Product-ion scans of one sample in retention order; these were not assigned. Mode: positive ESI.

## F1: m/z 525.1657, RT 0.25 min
M/Z       Int.
184.073   100
354.107   64
264.076   61
305.070   60
183.049   42
365.096   42
263.061   39
245.051   35
174.046   33
255.073   32
345.104   27
336.098   23
355.107   21
246.053   21
192.056   19
306.073   18
383.104   18
273.083   18
287.060   16
407.100   15
347.078   14
337.099   14
265.067   13
127.041   12
257.049   11
145.050   11
307.066   11
256.068   10

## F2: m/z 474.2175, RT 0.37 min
M/Z       Int.
132.102   100
86.098    36
145.049   15
163.059   9
133.107   9
134.045   6
132.076   6
127.039   5
116.034   4
280.093   3
91.040    3
87.101    2
86.121    2
97.029    2

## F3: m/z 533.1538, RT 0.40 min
M/Z       Int.
362.096   100
353.091   43
191.038   41
272.065   40
263.058   28
200.044   22
281.069   20
182.032   15
321.049   15
279.038   10
344.087   8
363.100   8
381.068   5
261.026   5
323.080   5
273.068   4
264.062   4
242.053   4
363.055   4
251.057   3
161.025   3
293.072   3
302.076   3
173.028   3
355.083   3
332.086   2
273.024   2
209.046   2

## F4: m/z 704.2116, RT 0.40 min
M/Z       Int.
365.105   100
362.096   29
163.060   14
366.108   6
353.091   5
145.050   5
325.113   5
363.099   3
272.064   2
281.069   2
343.122   2

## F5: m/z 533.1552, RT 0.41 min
M/Z       Int.
362.097   100
191.038   50
353.091   38
272.064   37
263.059   28
200.044   25
281.070   22
182.033   20
321.049   13
344.086   11
279.039   10
261.030   9
242.055   6
381.070   5
161.029   4
363.097   4
363.061   3
332.083   3
364.061   3
354.099   3
254.053   3
97.029    2
127.040   2
251.060   2
201.006   2
265.058   2
322.049   2
219.015   2

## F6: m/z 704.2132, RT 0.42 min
M/Z       Int.
365.105   100
362.097   30
163.060   15
366.109   6
325.114   5
353.092   5
145.050   4
281.070   3
363.097   2

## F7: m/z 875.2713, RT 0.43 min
M/Z       Int.
362.097   100
533.154   12
363.098   9
533.655   6
353.092   4
364.095   3

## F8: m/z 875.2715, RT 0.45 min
M/Z       Int.
362.097   100
533.156   14
363.099   7
533.657   5
353.090   4
534.156   2

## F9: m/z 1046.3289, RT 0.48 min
M/Z       Int.
362.096   100
533.154   48
533.656   16
365.105   12
363.099   9
534.159   8
163.060   6
343.122   5
325.111   4
534.652   3
366.112   2
702.226   2
364.087   2

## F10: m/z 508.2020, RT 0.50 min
M/Z       Int.
120.081   100
166.087   63
121.084   11
365.107   7
163.061   5
167.092   5
131.049   5
145.049   4
127.039   4
103.054   3
279.038   2
107.049   2
191.035   2

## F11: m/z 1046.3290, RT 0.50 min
M/Z       Int.
362.096   100
533.154   38
365.104   16
533.654   13
363.099   10
163.060   6
325.111   5
534.152   5
343.125   4
360.147   3
534.654   3

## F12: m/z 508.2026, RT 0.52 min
M/Z       Int.
120.081   100
166.086   52
365.104   13
121.085   12
149.060   7
167.085   3
204.091   3
200.044   3
168.095   2
353.100   2
264.062   2
145.050   2
168.070   2

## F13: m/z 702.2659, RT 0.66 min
M/Z       Int.
362.098   100
163.060   43
353.090   22
325.110   16
365.106   16
272.065   12
145.049   11
363.096   7
343.123   6
127.037   5
263.064   5
281.070   4
85.030    4
91.039    3
326.120   3
164.063   3
354.097   2
191.035   2
381.088   2

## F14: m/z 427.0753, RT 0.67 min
M/Z       Int.
279.038   100
261.029   43
219.017   21
189.008   16
200.045   15
237.030   14
194.998   11
262.033   10
177.005   9
362.098   9
185.010   9
158.996   9
297.046   9
182.036   8
365.099   8
321.043   7
217.034   7
255.038   6
280.052   6
277.005   6
161.012   5
244.967   5
205.041   5
207.014   5
282.138   5
263.024   5
209.051   5
344.080   5

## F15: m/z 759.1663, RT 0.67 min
M/Z       Int.
483.101   100
321.049   74
279.041   61
435.058   48
603.152   42
484.109   37
417.042   31
261.029   21
362.102   20
604.152   20
437.058   18
393.075   17
419.051   14
441.097   9
262.029   9
359.015   8
605.136   8
365.107   8
297.042   7
563.986   7
436.518   7
399.104   7
543.128   7
409.068   7
138.054   7
329.045   7
391.041   7
447.725   7

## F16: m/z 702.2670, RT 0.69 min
M/Z       Int.
362.097   100
163.061   27
325.113   20
365.107   16
353.090   15
145.051   13
272.066   8
326.116   5
363.098   5
281.070   5
343.128   4
263.063   3
533.159   3
191.037   2

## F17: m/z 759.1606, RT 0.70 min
M/Z       Int.
483.102   100
321.050   57
603.144   46
417.046   40
435.053   34
279.041   27
484.106   23
261.026   17
365.103   15
393.069   8
310.011   8
437.058   8
419.047   7
604.151   7
248.009   7
543.135   7
583.583   7
436.056   6
310.038   6
127.044   6
381.064   6
163.064   6
355.031   6
336.005   5
366.115   5
370.045   5
305.082   5
438.081   5

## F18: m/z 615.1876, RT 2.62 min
M/Z       Int.
337.104   100
338.106   12
301.073   11
468.507   3
529.968   3
432.002   3
432.998   3
463.087   3
530.626   3
389.082   3
196.099   3
279.084   3
393.972   3
531.002   3
520.551   3
277.120   3
333.154   3
337.245   3
266.996   3
204.030   2
378.030   2
412.880   2
338.072   2
105.033   2
381.935   2

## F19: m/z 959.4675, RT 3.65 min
M/Z       Int.
286.175   100
183.151   32
211.147   21
287.179   14
858.911   11
143.118   7
189.125   7
858.656   7
825.892   5
212.141   5
288.180   5
858.399   4
385.242   4
337.098   4
252.138   4
784.793   4
172.122   4
190.125   4
834.890   3
788.129   3
802.430   3
129.067   3
520.467   3
451.230   3
758.663   3
680.823   3
187.112   3
500.298   3

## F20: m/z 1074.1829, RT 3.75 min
M/Z       Int.
286.177   100
211.143   41
287.175   14
183.152   14
896.424   11
940.440   10
189.126   9
458.739   8
288.193   8
979.455   8
947.454   8
978.788   8
979.115   8
232.089   7
516.275   7
725.826   7
547.979   7
979.783   7
686.735   7
185.144   7
1044.782  7
884.961   6
945.767   6
812.366   6
820.916   6
212.144   6
650.933   6
190.130   6

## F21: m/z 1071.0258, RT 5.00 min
M/Z       Int.
226.120   100
183.149   73
211.143   59
436.253   47
624.371   35
323.172   34
354.178   33
640.381   29
511.285   26
205.119   24
309.154   23
640.886   21
226.156   21
198.124   21
453.247   21
327.164   20
598.305   20
713.385   20
946.536   18
862.471   17
533.301   17
101.072   16
240.096   16
184.151   16
324.226   16
339.198   15
632.370   15
863.472   15

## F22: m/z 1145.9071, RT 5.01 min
M/Z       Int.
226.117   100
183.149   66
211.146   47
436.254   45
257.123   39
862.482   29
339.205   28
323.167   27
198.122   27
598.299   26
226.152   24
697.371   22
205.119   21
309.149   20
470.240   19
1143.647  19
129.101   17
327.168   17
367.230   17
511.283   17
227.126   16
572.353   16
228.127   16
408.258   15
420.222   15
566.322   15
1059.611  14
857.478   14

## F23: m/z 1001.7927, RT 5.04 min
M/Z       Int.
226.118   100
211.144   52
183.150   41
323.169   28
227.121   25
217.133   21
354.177   20
436.256   19
205.120   18
453.242   17
309.158   16
197.129   15
212.143   15
198.123   15
294.181   14
169.132   14
327.164   14
598.301   14
136.077   13
624.374   13
340.161   13
697.367   13
410.234   13
470.244   13
511.285   12
640.367   12
578.297   11
493.269   11

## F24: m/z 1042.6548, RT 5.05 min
M/Z       Int.
226.119   100
183.149   58
211.144   40
323.170   39
436.256   24
354.174   23
226.155   23
453.241   22
624.377   21
110.072   21
533.312   18
212.143   18
598.306   18
198.127   18
410.244   17
169.132   17
340.161   16
327.164   15
129.102   15
625.375   15
572.332   15
115.088   14
448.224   14
470.237   14
578.295   14
342.186   13
101.070   13
507.224   13

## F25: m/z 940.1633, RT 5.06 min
M/Z       Int.
226.118   100
211.146   42
198.123   37
183.149   34
436.253   29
323.171   28
624.364   27
511.288   25
354.173   24
470.241   22
226.162   19
862.482   18
507.225   18
205.122   18
453.243   16
327.163   15
552.322   15
697.367   14
691.365   14
533.304   14
448.226   14
197.127   14
110.070   14
115.085   14
217.136   13
598.308   13
120.080   13
227.121   13

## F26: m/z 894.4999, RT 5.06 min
M/Z       Int.
226.118   100
183.148   52
211.143   45
217.133   35
436.254   28
110.072   24
181.098   22
410.243   21
198.121   20
245.125   20
323.173   19
212.140   18
282.178   18
339.205   17
169.096   17
197.128   16
354.183   16
422.236   16
845.406   16
136.077   15
624.369   15
508.218   15
698.369   14
197.104   14
181.131   14
453.244   14
812.449   13
339.165   13

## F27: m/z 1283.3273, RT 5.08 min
M/Z       Int.
226.121   100
183.151   71
436.255   61
624.372   44
511.289   37
598.307   33
1280.265  32
1280.355  29
1059.625  29
1280.546  24
1280.457  22
1280.110  22
211.147   20
697.369   20
1279.849  20
226.153   19
1279.766  19
309.152   18
1280.019  18
1280.192  18
507.223   18
440.246   17
470.242   17
625.372   17
197.127   16
1143.665  16
862.477   16
327.170   16

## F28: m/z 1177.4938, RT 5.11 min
M/Z       Int.
226.119   100
341.182   69
436.253   46
183.150   30
198.124   25
211.144   25
470.245   24
1059.620  22
624.374   20
342.184   20
323.171   19
227.121   16
905.489   16
309.160   16
598.303   14
788.424   14
440.249   14
893.496   13
101.072   12
257.127   12
484.279   11
327.171   11
453.244   11
511.282   11
408.258   10
305.168   10
807.414   10
367.233   10

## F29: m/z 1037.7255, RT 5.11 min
M/Z       Int.
226.120   100
211.143   43
183.148   31
198.121   25
436.259   21
212.145   17
816.886   16
624.376   16
226.152   16
323.174   16
169.136   16
245.129   15
268.163   14
227.119   13
410.239   13
453.244   13
578.293   13
327.168   12
437.251   12
473.240   12
354.177   12
677.390   12
367.234   12
422.239   12
209.091   11
572.828   11
169.097   11
340.202   10

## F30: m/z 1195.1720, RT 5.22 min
M/Z       Int.
226.120   100
399.223   70
286.138   63
211.144   59
436.256   53
381.216   52
323.172   43
268.128   42
598.299   40
183.147   39
1143.642  36
624.370   35
1060.609  33
371.228   30
470.243   30
1059.618  30
408.262   29
511.291   26
198.124   26
327.161   25
453.244   24
1060.260  23
507.221   23
784.949   21
862.474   20
227.121   20
448.228   20
426.244   19

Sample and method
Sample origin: Homo sapiens
Acquired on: maXis
Run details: method: positive ESI, C18 RP-UPLC, maXis Impact, 10 uL injection; clinical group: healthy; extract: methanol-water (4:1); material: breast milk
Accession: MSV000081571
